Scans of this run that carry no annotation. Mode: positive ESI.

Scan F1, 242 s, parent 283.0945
- HIGH, over 30%: 283.0951 / 196.1116
- MID, 10 to 30%: 180.0795
- LOW, up to 10%: 266.1530 / 253.0855 / 184.1055 / 226.1241 / 210.1264 / 158.9879 / 181.0884

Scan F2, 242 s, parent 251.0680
- HIGH, over 30%: 251.0684
- MID, 10 to 30%: 195.0652 / 182.0208 / 205.0756 / 249.0719 / 86.0663 / 116.0585
- LOW, up to 10%: 123.1204 / 87.0072 / 133.0569

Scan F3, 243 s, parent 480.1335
- HIGH, over 30%: 272.1286 / 259.0989 / 251.0683 / 249.0740
- MID, 10 to 30%: 202.0854 / 260.1001 / 244.1292 / 203.0338 / 250.0799 / 480.1297

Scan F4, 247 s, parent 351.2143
- HIGH, over 30%: 351.2146
- MID, 10 to 30%: 349.1414
- LOW, up to 10%: 336.0583 / 145.0097 / 241.1038 / 239.1989 / 162.1259 / 189.0951 / 281.0789 / 321.1032

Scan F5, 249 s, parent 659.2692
- HIGH, over 30%: 659.2677 / 613.1126 / 161.0594 / 599.2424 / 207.0665 / 288.0837 / 127.0368 / 362.0570 / 393.2075 / 171.1166

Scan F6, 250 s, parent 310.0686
- HIGH, over 30%: 275.2006 / 93.0686 / 290.1280 / 225.1156
- MID, 10 to 30%: 262.0524 / 203.1816 / 215.0386 / 292.1150 / 159.1187 / 115.0489

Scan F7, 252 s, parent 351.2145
- HIGH, over 30%: 351.2134 / 349.1398
- MID, 10 to 30%: 349.2055 / 306.1268
- LOW, up to 10%: 247.0857 / 310.0728 / 121.0296 / 132.0436 / 181.0677 / 219.0237

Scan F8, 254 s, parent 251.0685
- HIGH, over 30%: 251.0687
- MID, 10 to 30%: 137.0608 / 195.0690 / 249.1122 / 148.0828 / 146.0971 / 133.0993 / 191.1069 / 120.0891 / 191.1345

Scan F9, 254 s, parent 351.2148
- HIGH, over 30%: 351.2137 / 349.1407
- MID, 10 to 30%: 349.1970
- LOW, up to 10%: 349.0880 / 130.0353 / 147.0440 / 296.0936 / 246.1046 / 291.1594 / 189.0556

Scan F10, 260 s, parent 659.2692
- HIGH, over 30%: 659.2726 / 251.1351 / 391.2019 / 259.1078 / 599.2496 / 340.1173 / 149.0591 / 165.0880 / 149.0957 / 386.1860

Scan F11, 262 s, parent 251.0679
- HIGH, over 30%: 251.0689 / 105.0333
- MID, 10 to 30%: 219.1066 / 233.1154 / 142.0748 / 189.1633 / 220.1064
- LOW, up to 10%: 113.0640 / 128.0381 / 133.1033

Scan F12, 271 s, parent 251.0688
- HIGH, over 30%: 131.0480 / 251.0698
- MID, 10 to 30%: 134.0589 / 105.0326 / 195.0913 / 181.0991 / 157.0666 / 149.0951 / 221.1040 / 232.0628

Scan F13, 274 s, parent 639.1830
- HIGH, over 30%: 395.1104
- MID, 10 to 30%: 396.1143 / 411.1053
- LOW, up to 10%: 397.0878 / 365.0647

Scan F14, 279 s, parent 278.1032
- HIGH, over 30%: 166.0503
- MID, 10 to 30%: 113.0596 / 121.0284 / 278.1044 / 167.0521
- LOW, up to 10%: 81.0327 / 133.0266 / 95.0518 / 148.0358

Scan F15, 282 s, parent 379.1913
- HIGH, over 30%: 159.0087
- MID, 10 to 30%: 95.0099 / 379.1920
- LOW, up to 10%: 160.0107

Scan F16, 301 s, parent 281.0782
- HIGH, over 30%: 281.0763
- MID, 10 to 30%: 131.0505
- LOW, up to 10%: 162.0678 / 161.0632 / 249.0356 / 190.0255 / 201.0963 / 140.1419 / 168.0761 / 144.0754

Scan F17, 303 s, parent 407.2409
- HIGH, over 30%: 407.2411 / 241.0721 / 405.1512
- MID, 10 to 30%: 211.0238 / 226.0438 / 183.0287
- LOW, up to 10%: 242.0725 / 375.0759 / 405.2161 / 191.0733

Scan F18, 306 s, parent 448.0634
- HIGH, over 30%: 194.0089 / 281.0772
- MID, 10 to 30%: 448.0650 / 195.0112
- LOW, up to 10%: 165.9778 / 196.0037 / 282.0822

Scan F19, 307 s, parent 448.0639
- HIGH, over 30%: 194.0095 / 281.0798
- MID, 10 to 30%: 448.0641 / 195.0122 / 200.1060
- LOW, up to 10%: 165.9762 / 196.0044 / 282.0826 / 283.0749

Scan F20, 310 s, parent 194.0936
- HIGH, over 30%: 194.0942
- MID, 10 to 30%: 163.0731 / 131.0492 / 151.0744 / 161.0610 / 147.0451 / 170.0410
- LOW, up to 10%: 133.0662 / 179.0703 / 93.0679

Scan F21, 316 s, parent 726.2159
- HIGH, over 30%: 425.1211
- MID, 10 to 30%: 395.0723 / 426.1243 / 410.0956
- LOW, up to 10%: 215.1055

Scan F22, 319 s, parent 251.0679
- HIGH, over 30%: 251.0683
- LOW, up to 10%: 165.0917 / 161.0618 / 152.0776 / 134.0566 / 217.1194 / 175.0750 / 231.1361 / 194.0979 / 202.0949

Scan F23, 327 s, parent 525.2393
- HIGH, over 30%: 254.1180 / 105.0337
- MID, 10 to 30%: 255.1213 / 403.2051
- LOW, up to 10%: 523.1772 / 404.2064 / 410.6802 / 241.1213

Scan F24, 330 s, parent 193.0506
- HIGH, over 30%: 193.0498
- MID, 10 to 30%: 178.0261 / 161.0352 / 152.0309
- LOW, up to 10%: 134.0216 / 150.0274 / 179.0290 / 143.0246 / 151.0656 / 170.0417

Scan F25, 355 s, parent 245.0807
- HIGH, over 30%: 189.0564 / 131.0486 / 245.0790
- MID, 10 to 30%: 203.0710 / 175.0368 / 176.0451 / 132.0532 / 188.0722 / 229.0890 / 228.0722

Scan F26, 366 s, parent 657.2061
- HIGH, over 30%: 399.1176 / 259.0972 / 528.1645 / 287.0753 / 416.1221 / 528.6670 / 408.1268 / 279.0777 / 296.0780 / 288.0829

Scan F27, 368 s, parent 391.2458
- HIGH, over 30%: 389.1235 / 391.2453 / 359.0754
- MID, 10 to 30%: 389.2281 / 341.0659 / 331.0800 / 356.0905 / 360.0802 / 374.1010
- LOW, up to 10%: 313.0677

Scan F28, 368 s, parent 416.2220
- HIGH, over 30%: 200.1074
- MID, 10 to 30%: 119.0851 / 158.0591 / 201.1111
- LOW, up to 10%: 189.0565 / 416.2216 / 269.1183 / 276.1012 / 389.0855 / 184.0733

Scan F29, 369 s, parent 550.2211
- HIGH, over 30%: 550.2206 / 267.0626
- MID, 10 to 30%: 495.1939
- LOW, up to 10%: 465.1452 / 268.0670 / 480.1673 / 520.2101 / 269.0662 / 496.1972 / 492.1736

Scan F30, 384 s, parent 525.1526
- HIGH, over 30%: 281.0794 / 525.1511 / 265.0846 / 282.1491 / 254.1185
- MID, 10 to 30%: 267.0628 / 523.1770 / 236.1428 / 523.2896 / 282.0846

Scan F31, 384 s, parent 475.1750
- HIGH, over 30%: 203.0704 / 175.0389 / 245.0811 / 231.1025
- MID, 10 to 30%: 204.0742 / 187.0398 / 229.0849
- LOW, up to 10%: 251.0688 / 244.1055 / 246.0844

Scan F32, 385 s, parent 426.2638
- HIGH, over 30%: 426.2658 / 121.0276
- MID, 10 to 30%: 180.0644 / 203.0696 / 424.2032
- LOW, up to 10%: 122.0327 / 164.0689 / 200.1077 / 264.1216 / 161.1331

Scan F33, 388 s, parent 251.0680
- HIGH, over 30%: 251.0682 / 234.1277
- MID, 10 to 30%: 196.1125 / 235.1321 / 181.0897 / 220.1093 / 189.1298
- LOW, up to 10%: 246.9779 / 107.0864 / 217.1916

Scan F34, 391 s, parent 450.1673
- HIGH, over 30%: 450.1665 / 251.0673 / 222.0896
- MID, 10 to 30%: 252.0732 / 223.0934
- LOW, up to 10%: 440.0481 / 311.2622 / 240.1040 / 254.1158 / 219.0956

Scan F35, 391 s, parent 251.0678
- HIGH, over 30%: 251.0660 / 249.1127 / 220.0647
- MID, 10 to 30%: 231.0993 / 219.0620 / 147.0423 / 151.1464 / 195.0535 / 232.1034 / 227.0817

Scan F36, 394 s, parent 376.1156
- HIGH, over 30%: 376.1105 / 291.0934 / 273.0714 / 219.0297
- MID, 10 to 30%: 309.1104 / 233.0440 / 272.1296 / 345.0589 / 325.0558 / 272.0609

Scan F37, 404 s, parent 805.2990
- HIGH, over 30%: 493.1629 / 494.1664
- MID, 10 to 30%: 265.0839
- LOW, up to 10%: 495.1674 / 266.0875

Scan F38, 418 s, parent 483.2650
- HIGH, over 30%: 200.1067
- MID, 10 to 30%: 201.1098 / 272.0543 / 158.0596 / 244.0599 / 189.0560 / 268.1686
- LOW, up to 10%: 196.1109 / 181.0888 / 483.2621

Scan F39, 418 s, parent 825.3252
- HIGH, over 30%: 493.1631 / 494.1662
- MID, 10 to 30%: 265.0836
- LOW, up to 10%: 251.0680 / 355.1491 / 313.1447 / 495.1734 / 257.0801

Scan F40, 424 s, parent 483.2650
- HIGH, over 30%: 200.1074
- MID, 10 to 30%: 196.1126 / 244.0616 / 158.0602 / 189.0557
- LOW, up to 10%: 201.1093 / 481.2054 / 259.0959 / 251.0676 / 467.3565

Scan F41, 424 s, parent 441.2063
- HIGH, over 30%: 200.1070 / 189.0551 / 441.2013 / 203.0674 / 229.0840 / 145.0640 / 283.1320 / 423.3286 / 217.0860 / 309.1551

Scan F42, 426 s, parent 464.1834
- HIGH, over 30%: 265.0842 / 464.1837
- MID, 10 to 30%: 222.0882 / 266.0867

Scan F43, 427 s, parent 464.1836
- HIGH, over 30%: 265.0843 / 464.1844
- MID, 10 to 30%: 222.0895 / 266.0877

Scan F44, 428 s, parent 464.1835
- HIGH, over 30%: 265.0840 / 464.1836
- MID, 10 to 30%: 222.0899 / 266.0865

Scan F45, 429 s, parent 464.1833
- HIGH, over 30%: 265.0837 / 464.1843
- MID, 10 to 30%: 266.0882 / 222.0902
- LOW, up to 10%: 311.2578 / 200.1059

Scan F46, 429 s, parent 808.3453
- HIGH, over 30%: 464.1826 / 265.0835 / 465.1877
- MID, 10 to 30%: 340.1549 / 266.0883 / 222.0881 / 367.1534
- LOW, up to 10%: 471.1800 / 466.1886 / 189.0547

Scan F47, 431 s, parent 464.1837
- HIGH, over 30%: 464.1838 / 265.0842
- MID, 10 to 30%: 222.0890 / 266.0880

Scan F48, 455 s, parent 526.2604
- HIGH, over 30%: 242.1183
- MID, 10 to 30%: 508.2507 / 526.2579 / 438.2054 / 243.1203 / 181.0906 / 439.2165
- LOW, up to 10%: 478.2415 / 196.1114 / 189.0575

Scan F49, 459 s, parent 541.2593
- HIGH, over 30%: 189.0548 / 439.1907 / 307.1331 / 255.1020
- MID, 10 to 30%: 488.1331 / 237.1282 / 368.1490 / 456.1094 / 145.0647 / 203.0705

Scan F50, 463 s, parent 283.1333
- HIGH, over 30%: 189.0554 / 271.0806 / 262.0752 / 283.1335
- MID, 10 to 30%: 131.0501 / 280.0853
- LOW, up to 10%: 210.0671 / 225.0889 / 181.0637 / 159.0454

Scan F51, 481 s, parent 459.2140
- HIGH, over 30%: 337.2741
- MID, 10 to 30%: 183.0424
- LOW, up to 10%: 441.2019 / 229.0842 / 127.0157

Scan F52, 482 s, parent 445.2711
- HIGH, over 30%: 183.0420 / 155.0105
- MID, 10 to 30%: 285.1094 / 443.2216 / 327.1209
- LOW, up to 10%: 123.1166 / 299.1303 / 98.9840 / 229.0852 / 185.0517

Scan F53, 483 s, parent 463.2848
- HIGH, over 30%: 337.2744
- MID, 10 to 30%: 338.2777 / 183.0421
- LOW, up to 10%: 201.0532 / 127.0159 / 81.0699

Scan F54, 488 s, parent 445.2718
- HIGH, over 30%: 183.0398 / 443.2108 / 155.0112
- MID, 10 to 30%: 283.0927 / 443.3356 / 443.2460 / 442.2119 / 265.0820 / 141.0217 / 282.1491

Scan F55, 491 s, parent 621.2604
- HIGH, over 30%: 621.2626 / 321.1465 / 338.1023 / 248.0948 / 340.1179
- MID, 10 to 30%: 310.1071 / 310.0697 / 420.1480 / 247.0883 / 219.0907

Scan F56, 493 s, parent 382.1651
- HIGH, over 30%: 134.0596 / 121.0277 / 313.1432 / 152.0701 / 218.1192 / 382.1642
- MID, 10 to 30%: 135.0626 / 122.0291 / 380.1764 / 312.1685

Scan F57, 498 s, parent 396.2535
- HIGH, over 30%: 166.0509 / 396.2563 / 121.0284 / 328.1929 / 150.0546
- MID, 10 to 30%: 234.1133 / 121.0641 / 163.1471
- LOW, up to 10%: 119.0833 / 138.0900

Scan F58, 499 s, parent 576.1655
- HIGH, over 30%: 576.1664
- MID, 10 to 30%: 345.2371 / 548.1736 / 243.1687
- LOW, up to 10%: 515.0956 / 349.1368 / 546.1137 / 530.1229 / 573.3745 / 549.1810

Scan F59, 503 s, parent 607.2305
- HIGH, over 30%: 607.2300 / 365.1362
- MID, 10 to 30%: 366.1421 / 347.2552 / 505.1648
- LOW, up to 10%: 346.2417 / 367.1416 / 189.0546 / 506.1626

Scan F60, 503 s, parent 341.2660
- HIGH, over 30%: 341.2678
- LOW, up to 10%: 293.2112 / 95.0853 / 81.0701 / 339.2499 / 121.0985 / 85.0650 / 137.0556 / 307.2659 / 259.0479

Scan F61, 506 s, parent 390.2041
- HIGH, over 30%: 390.2067
- MID, 10 to 30%: 349.1394
- LOW, up to 10%: 359.0755 / 331.0799 / 205.0571 / 388.3908 / 95.0846 / 288.1409 / 241.0835 / 366.1119

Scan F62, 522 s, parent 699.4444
- HIGH, over 30%: 699.4450
- MID, 10 to 30%: 389.2300 / 657.3649 / 333.2018 / 697.4125
- LOW, up to 10%: 189.0539 / 334.2060 / 396.2557 / 259.0901 / 601.3630

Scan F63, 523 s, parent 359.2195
- HIGH, over 30%: 359.2169
- LOW, up to 10%: 341.2139 / 119.0834 / 143.0836 / 339.2709 / 157.0967 / 357.2153 / 325.6853 / 151.1151 / 155.0858

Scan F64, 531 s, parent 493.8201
- HIGH, over 30%: 250.1594
- MID, 10 to 30%: 493.8197 / 252.1742 / 235.1354 / 234.1282 / 251.1631
- LOW, up to 10%: 220.1122 / 196.1126 / 236.1366

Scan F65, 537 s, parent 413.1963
- HIGH, over 30%: 255.0667 / 311.1278 / 329.1397
- MID, 10 to 30%: 330.1473 / 227.0689 / 411.3087 / 312.1285 / 273.0806 / 256.0712 / 203.0315

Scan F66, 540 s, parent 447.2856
- HIGH, over 30%: 183.0437 / 155.0116 / 257.1505 / 151.0751
- MID, 10 to 30%: 404.1863 / 189.0950 / 135.0833 / 184.0473 / 141.0220 / 107.0874

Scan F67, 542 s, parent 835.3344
- HIGH, over 30%: 835.3333 / 607.2574 / 213.0547 / 608.2595
- MID, 10 to 30%: 547.2353 / 609.2631 / 447.2195 / 475.2107
- LOW, up to 10%: 575.2286 / 535.2303

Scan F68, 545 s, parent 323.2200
- HIGH, over 30%: 323.2195 / 281.0758
- MID, 10 to 30%: 321.2575 / 213.0564
- LOW, up to 10%: 159.1182 / 299.0903 / 119.0869 / 239.0670 / 297.1132 / 254.0999

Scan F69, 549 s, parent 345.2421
- HIGH, over 30%: 183.1135
- MID, 10 to 30%: 243.1695
- LOW, up to 10%: 184.1164 / 125.0575 / 151.0832 / 81.0304

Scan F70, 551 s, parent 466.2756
- HIGH, over 30%: 183.0416 / 339.2883 / 250.1588
- MID, 10 to 30%: 466.2738 / 340.2935 / 155.0104 / 447.2846
- LOW, up to 10%: 201.0516 / 127.0148 / 252.1730

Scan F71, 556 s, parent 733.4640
- HIGH, over 30%: 731.4346 / 403.1875
- MID, 10 to 30%: 404.1924 / 335.1240 / 334.1162 / 519.2904 / 453.2101
- LOW, up to 10%: 313.1462 / 731.3176 / 454.2088

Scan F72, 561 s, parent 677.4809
- HIGH, over 30%: 677.4817
- MID, 10 to 30%: 500.8273
- LOW, up to 10%: 501.3289 / 501.8277 / 675.3293 / 349.1464 / 189.0543 / 487.2627 / 255.1082 / 491.8236

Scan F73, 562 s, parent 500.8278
- HIGH, over 30%: 500.8283
- MID, 10 to 30%: 498.3953
- LOW, up to 10%: 317.2038 / 373.7485 / 487.3344 / 430.2875 / 317.7019 / 486.8317 / 430.7946 / 345.2395

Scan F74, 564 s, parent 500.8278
- HIGH, over 30%: 498.3946
- MID, 10 to 30%: 500.8276
- LOW, up to 10%: 161.1324 / 159.1166 / 439.3553

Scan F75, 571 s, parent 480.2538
- HIGH, over 30%: 252.1758 / 424.1888 / 196.1119
- MID, 10 to 30%: 253.1780 / 480.2554 / 251.0722 / 181.0891 / 425.1942 / 213.0546
- LOW, up to 10%: 353.3076

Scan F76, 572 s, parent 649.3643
- HIGH, over 30%: 254.1184 / 105.0334
- MID, 10 to 30%: 255.1221
- LOW, up to 10%: 325.2717

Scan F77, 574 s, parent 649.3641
- HIGH, over 30%: 254.1183 / 105.0333
- MID, 10 to 30%: 255.1205
- LOW, up to 10%: 338.1016 / 166.0503 / 396.2524

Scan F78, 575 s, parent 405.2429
- HIGH, over 30%: 189.0551 / 335.1250 / 243.1028 / 403.3181 / 255.1029 / 403.1945 / 203.0723 / 131.0487 / 257.1153
- MID, 10 to 30%: 244.1088

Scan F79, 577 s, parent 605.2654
- HIGH, over 30%: 605.2677 / 338.1019 / 310.1083
- MID, 10 to 30%: 339.1035 / 587.2619 / 311.1105 / 321.1706 / 340.1166 / 588.2599
- LOW, up to 10%: 589.2634

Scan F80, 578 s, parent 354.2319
- HIGH, over 30%: 354.2314
- MID, 10 to 30%: 110.9750 / 196.1128 / 205.1154
- LOW, up to 10%: 81.0679 / 93.0705 / 165.1129 / 298.1708 / 309.1633 / 135.0451

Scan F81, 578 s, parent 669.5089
- HIGH, over 30%: 669.5135 / 389.2702 / 345.2407
- MID, 10 to 30%: 651.5026 / 95.0869 / 243.1729 / 416.2184 / 361.2717 / 667.4107 / 666.4336

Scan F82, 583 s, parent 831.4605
- HIGH, over 30%: 427.2247
- MID, 10 to 30%: 428.2279 / 829.5092
- LOW, up to 10%: 429.2307

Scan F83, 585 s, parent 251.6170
- HIGH, over 30%: 235.1364 / 220.1160 / 234.1243 / 249.1080 / 237.0941 / 240.1054 / 105.0340 / 250.1026 / 195.0652 / 218.0947

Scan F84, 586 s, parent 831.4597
- HIGH, over 30%: 427.2251
- MID, 10 to 30%: 428.2287 / 829.5073
- LOW, up to 10%: 429.2321

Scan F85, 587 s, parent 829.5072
- HIGH, over 30%: 829.5087 / 427.2245
- MID, 10 to 30%: 428.2286 / 519.2945
- LOW, up to 10%: 551.2892 / 520.3005 / 827.4937 / 507.4002 / 826.5018 / 333.2085

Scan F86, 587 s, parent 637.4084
- HIGH, over 30%: 356.1490 / 637.4094 / 635.2875 / 300.0863 / 285.0610
- MID, 10 to 30%: 121.0289 / 338.1058 / 357.1539 / 196.1131 / 577.3842

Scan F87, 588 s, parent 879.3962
- HIGH, over 30%: 591.2616 / 427.2252 / 879.3984
- MID, 10 to 30%: 592.2619 / 531.2397 / 428.2246 / 559.2361 / 833.3515 / 479.3443 / 485.2363

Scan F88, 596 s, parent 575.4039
- HIGH, over 30%: 86.0961 / 346.0325
- MID, 10 to 30%: 250.1582 / 227.1741 / 349.1422 / 410.9818 / 345.2400 / 199.1826 / 183.1497 / 211.1434

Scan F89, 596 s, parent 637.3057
- HIGH, over 30%: 396.2547 / 203.0707 / 166.0501 / 121.0282
- MID, 10 to 30%: 637.3065 / 328.1912 / 397.2586 / 175.0393 / 150.0548 / 581.2411

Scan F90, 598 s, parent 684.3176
- HIGH, over 30%: 440.2444 / 203.0703 / 278.1026 / 684.3181 / 166.0505 / 441.2478
- MID, 10 to 30%: 427.2260 / 121.0291 / 442.2598 / 428.2291

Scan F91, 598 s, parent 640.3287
- HIGH, over 30%: 637.3034 / 166.0519 / 396.2542 / 640.3235 / 121.0276 / 307.1519 / 638.3046
- MID, 10 to 30%: 403.2849 / 259.0964 / 379.2621

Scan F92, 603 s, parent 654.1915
- HIGH, over 30%: 594.1696 / 596.1694 / 494.1520 / 654.1919 / 595.1730 / 495.1574
- MID, 10 to 30%: 306.1462 / 496.1497 / 375.2522 / 181.0863

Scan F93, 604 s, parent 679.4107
- HIGH, over 30%: 679.4113 / 196.1089 / 121.0277 / 166.0510
- MID, 10 to 30%: 182.0935 / 266.1547 / 417.2916 / 600.1631 / 371.2188 / 107.0484

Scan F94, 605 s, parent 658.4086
- HIGH, over 30%: 658.4091 / 375.2513 / 306.1463 / 655.2772
- MID, 10 to 30%: 181.0896 / 196.1134 / 596.1688 / 417.3036 / 376.2571 / 656.2872

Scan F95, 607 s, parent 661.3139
- HIGH, over 30%: 661.3158 / 419.2201
- MID, 10 to 30%: 351.1575 / 420.2230
- LOW, up to 10%: 352.1610 / 265.0856 / 421.2260 / 659.3036

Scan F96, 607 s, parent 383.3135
- HIGH, over 30%: 383.3143 / 313.1422
- MID, 10 to 30%: 257.0820 / 314.1492
- LOW, up to 10%: 381.2019 / 271.0976 / 215.0386 / 207.0665 / 381.3023 / 243.1091

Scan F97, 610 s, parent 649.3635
- HIGH, over 30%: 254.1181 / 105.0334
- MID, 10 to 30%: 255.1218
- LOW, up to 10%: 396.2554

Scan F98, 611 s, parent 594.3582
- HIGH, over 30%: 396.2542 / 203.0701 / 245.0804 / 166.0501
- MID, 10 to 30%: 199.1130 / 397.2563 / 349.2773
- LOW, up to 10%: 184.0874 / 187.0384 / 175.0385

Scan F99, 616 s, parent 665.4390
- HIGH, over 30%: 665.4406
- MID, 10 to 30%: 315.1944 / 573.2535 / 371.2208
- LOW, up to 10%: 647.2864 / 313.1432 / 648.2921 / 662.4782 / 574.2606 / 663.4718

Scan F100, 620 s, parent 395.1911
- HIGH, over 30%: 203.0708 / 134.0593
- MID, 10 to 30%: 218.1179 / 175.0362 / 383.1640 / 273.1505
- LOW, up to 10%: 245.0837 / 187.0413 / 204.0747 / 147.1160

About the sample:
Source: Citrus sinensis
Mass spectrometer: maXis 4G
Preparation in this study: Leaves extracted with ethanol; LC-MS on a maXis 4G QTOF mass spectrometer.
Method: maXis 4G LC-MS
Material: leaf
Extract: ethanol
Study: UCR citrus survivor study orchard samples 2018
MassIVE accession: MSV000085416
